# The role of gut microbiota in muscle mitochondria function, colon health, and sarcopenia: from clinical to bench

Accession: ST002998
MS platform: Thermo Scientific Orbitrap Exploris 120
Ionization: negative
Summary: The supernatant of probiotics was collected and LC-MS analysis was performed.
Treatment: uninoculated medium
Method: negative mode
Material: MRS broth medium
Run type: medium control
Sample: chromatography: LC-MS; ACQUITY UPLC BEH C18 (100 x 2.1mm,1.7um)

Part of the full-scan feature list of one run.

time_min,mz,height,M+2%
4.81,891.5,5.2e4,-
4.81,229.1,4.6e4,-
4.82,271.1,5.7e5,-
4.82,114.1,4.1e5,-
4.82,369.2,3.7e5,-
4.82,530.3,1.5e5,-
4.82,869.6,1.1e5,-
4.82,1065.5,1.1e5,-
4.82,543.3,7.1e4,-
4.82,763.3,3.9e4,-
4.83,115.0,1.2e5,-
4.83,692.3,1.2e5,-
4.83,581.3,8.6e4,-
4.83,584.3,6.7e4,-
4.84,717.3,2.7e5,-
4.84,183.1,6.4e4,-
4.84,140.0,5.1e4,-
4.85,641.3,1.8e5,-
4.85,891.4,1.4e5,-
4.85,669.3,1.3e5,-
4.85,989.5,9.2e4,-
4.85,182.0,5.1e4,-
4.85,663.3,4.8e4,-
4.86,161.0,1.1e6,-
4.86,280.1,2.7e5,-
4.86,117.0,2.1e5,-
4.86,266.1,2.1e5,-
4.86,467.2,1.9e5,-
4.86,202.1,1.8e5,-
4.86,118.1,1.8e5,-
4.86,641.1,1.8e5,-
4.86,327.2,1.6e5,-
4.86,278.1,1.3e5,-
4.86,739.2,1.2e5,-
4.86,815.3,1.0e5,-
4.86,477.2,7.0e4,-
4.87,177.0,1.6e6,-
4.87,179.1,1.3e6,-
4.87,325.2,7.4e5,-
4.87,543.2,6.8e5,-
4.87,133.0,5.6e5,-
4.87,319.1,5.5e5,-
4.87,176.1,5.4e5,-
4.87,154.1,4.9e5,-
4.87,255.2,4.2e5,-
4.87,195.1,4.1e5,-
4.87,565.2,2.8e5,-
4.87,293.1,2.4e5,-
4.87,316.1,1.8e5,-
4.87,104.0,1.7e5,-
4.87,524.2,1.6e5,-
4.87,159.0,1.6e5,-
4.87,341.2,1.5e5,-
4.87,548.3,1.5e5,-
4.87,313.1,1.2e5,-
4.87,102.0,1.1e5,-
4.87,224.2,1.0e5,-
4.87,250.1,1.0e5,-
4.87,413.0,7.9e4,-
4.87,203.1,7.9e4,-
4.87,105.0,7.5e4,-
4.87,837.2,7.5e4,-
4.87,913.4,7.4e4,-
4.87,239.1,7.4e4,-
4.87,534.3,7.1e4,-
4.87,137.0,6.9e4,-
4.87,667.4,5.9e4,-
4.87,197.1,5.9e4,-
4.87,189.1,5.8e4,-
4.87,226.1,5.4e4,-
4.87,241.1,4.7e4,-
4.88,293.1,3.8e5,-
4.88,227.1,2.3e5,-
4.88,167.0,2.1e5,-
4.88,160.1,1.6e5,-
4.88,369.1,1.5e5,-
4.88,220.1,1.2e5,-
4.88,699.3,1.2e5,-
4.88,188.1,1.1e5,-
4.88,233.1,6.9e4,-
4.88,323.1,6.8e4,-
4.88,211.1,5.5e4,-
4.88,244.1,5.1e4,-
4.88,487.2,4.7e4,-
4.88,243.1,4.4e4,-
4.90,391.0,2.1e5,-
4.90,739.3,1.1e5,-
4.90,489.2,5.1e4,-
4.90,406.1,4.7e4,-
4.90,247.2,4.1e4,-
4.91,467.0,1.6e5,-
4.91,663.1,1.5e5,-
4.91,178.0,1.3e5,-
4.91,511.0,7.8e4,-
4.91,611.8,6.5e4,-
4.91,761.1,5.6e4,-
4.91,186.1,4.4e4,-
4.91,204.1,4.2e4,-
4.91,576.3,4.0e4,-
4.92,159.0,1.4e5,-
4.92,489.0,1.3e5,-
4.92,685.1,7.5e4,-
4.92,605.4,6.0e4,-
4.92,597.3,4.8e4,-
4.93,265.1,1.9e5,-
4.93,565.2,1.7e5,-
4.94,194.9,3.9e5,-
4.94,207.1,6.1e4,-
4.94,783.1,4.9e4,-
4.95,161.0,1.1e6,-
4.95,172.1,8.8e4,-
4.95,83.0,6.6e4,-
4.95,587.0,6.0e4,-
4.96,318.9,4.3e4,-
4.98,284.3,5.3e4,-
4.98,386.3,4.4e4,-
5.00,384.2,8.9e4,-
5.00,149.0,6.2e4,-
5.00,376.1,4.3e4,-
5.00,375.1,4.2e4,-
5.01,427.1,5.0e4,-
5.02,314.9,1.5e5,-
5.02,123.1,7.2e4,-
5.02,435.2,6.8e4,-
5.02,609.0,5.3e4,-
5.05,187.1,7.2e4,-
5.06,115.0,1.2e5,-
5.06,194.0,9.2e4,-
5.06,185.1,7.0e4,-
5.06,506.3,3.9e4,-
5.07,239.1,6.6e4,-
5.07,356.9,5.1e4,-
5.09,435.2,3.3e5,-
5.09,533.2,9.1e4,-
5.09,311.0,6.7e4,-
5.09,157.0,5.0e4,-
5.09,372.3,4.0e4,-
5.10,124.0,5.0e5,-
5.10,434.9,5.7e4,-
5.10,433.1,3.9e4,-
5.11,161.0,9.6e5,-
5.11,103.0,5.4e4,-
5.12,90.0,3.7e5,-
5.13,463.2,1.4e5,-
5.13,379.1,5.2e4,-
5.14,348.1,5.6e4,-
5.14,456.8,5.4e4,-
5.15,216.9,2.2e5,-
5.15,236.9,1.6e5,-
5.15,156.1,8.4e4,-
5.15,415.0,4.5e4,-
5.16,254.9,2.6e5,-
5.16,198.9,1.6e5,-
5.16,115.0,1.0e5,-
5.16,163.1,4.8e4,-
5.17,385.0,1.6e5,-
5.17,293.2,1.3e5,-
5.19,396.9,5.4e4,-
5.19,427.1,4.4e4,-
5.20,176.1,2.2e5,-
5.20,491.3,5.6e4,-
5.20,251.0,4.8e4,-
5.21,294.0,9.1e5,-
5.21,296.0,2.8e5,-
5.21,307.2,2.4e5,-
5.21,291.1,1.9e5,-
5.21,390.1,1.0e5,-
5.21,330.9,9.7e4,-
5.21,100.0,9.7e4,-
5.21,391.0,7.1e4,-
5.21,298.9,6.7e4,-
5.21,151.1,4.8e4,-
5.22,190.0,7.0e5,-
5.22,312.9,2.4e5,-
5.22,159.0,1.2e5,-
5.22,178.0,9.5e4,-
5.22,361.0,7.1e4,-
5.22,376.1,5.4e4,-
5.22,272.9,5.3e4,-
5.22,211.1,4.3e4,-
5.22,480.8,4.3e4,-
5.22,323.0,4.2e4,-
5.23,247.0,1.3e5,-
5.23,415.0,7.0e4,-
5.23,206.2,6.0e4,-
5.24,174.9,1.6e6,-
5.24,234.9,7.7e5,-
5.24,252.9,4.5e5,-
5.24,337.0,2.1e5,-
5.24,215.1,1.3e5,-
5.24,502.9,1.0e5,-
5.24,297.2,7.5e4,-
5.24,316.1,6.6e4,-
5.24,290.1,4.1e4,-
5.25,373.0,1.2e6,6
5.25,372.0,3.0e5,-
5.25,450.9,1.2e5,-
5.25,284.2,4.2e4,-
5.26,297.0,1.1e5,-
5.26,336.0,6.2e4,-
5.28,277.0,1.2e5,-
5.28,211.1,5.5e4,-
5.28,319.1,5.5e4,-
5.28,271.1,5.0e4,-
5.28,250.1,4.7e4,-
5.29,146.0,4.2e5,-
5.29,293.2,1.8e5,-
5.29,281.2,8.7e4,-
5.30,176.1,3.1e5,-
5.30,315.0,1.5e5,-
5.30,335.1,8.5e4,-
5.31,260.9,8.4e4,-
5.32,348.9,4.5e4,-
5.33,373.0,7.2e5,-
5.33,132.0,4.2e5,-
5.33,283.0,1.5e5,-
5.33,361.0,1.2e5,-
5.33,156.1,9.0e4,-
5.33,278.1,5.9e4,-
5.34,188.1,8.3e4,-
5.34,236.1,7.1e4,-
5.34,211.1,5.9e4,-
5.34,189.1,4.6e4,-
5.34,365.0,4.2e4,-
5.36,154.1,1.6e5,-
5.36,238.1,5.4e4,-
5.36,224.2,5.0e4,-
5.37,326.1,1.1e5,-
5.37,115.0,7.2e4,-
5.37,222.1,4.3e4,-
5.38,442.9,4.2e4,-
5.39,155.0,3.6e5,-
5.39,293.2,1.8e5,-
5.39,197.0,1.3e5,-
5.40,338.9,6.3e4,-
5.41,284.2,4.3e4,-
5.41,282.0,4.1e4,-
5.42,177.0,2.7e5,-
5.42,232.9,1.2e5,-
5.42,335.9,9.1e4,-
5.44,305.0,4.2e4,-
5.45,197.0,1.5e5,-
5.45,327.2,1.1e5,-
5.45,227.1,7.2e4,-
5.45,256.2,5.7e4,-
5.45,310.2,4.0e4,-
5.47,336.9,3.3e5,-
5.47,174.0,1.2e5,-
5.47,193.0,1.2e5,-
5.47,284.3,4.4e4,-
5.48,237.0,4.7e4,-
5.50,208.9,6.0e4,-
5.51,305.0,4.3e4,-
5.51,522.9,4.1e4,-
5.52,301.0,9.9e4,-
5.52,337.9,8.4e4,-
5.53,440.9,6.1e4,-
5.54,418.9,1.0e5,-
5.58,283.3,1.9e5,-
5.58,256.2,6.4e4,-
5.63,297.2,4.6e4,-
5.63,361.0,4.5e4,-
5.68,281.2,6.5e4,-
5.70,256.2,5.9e4,-
5.72,156.1,5.6e4,-
5.77,297.2,3.9e4,-
5.82,281.2,6.0e4,-
5.85,269.2,4.5e4,-
5.85,327.2,4.1e4,-
5.86,281.2,6.0e4,-
5.88,156.1,5.5e4,-
5.91,327.2,5.4e4,-
5.95,255.2,3.9e5,-
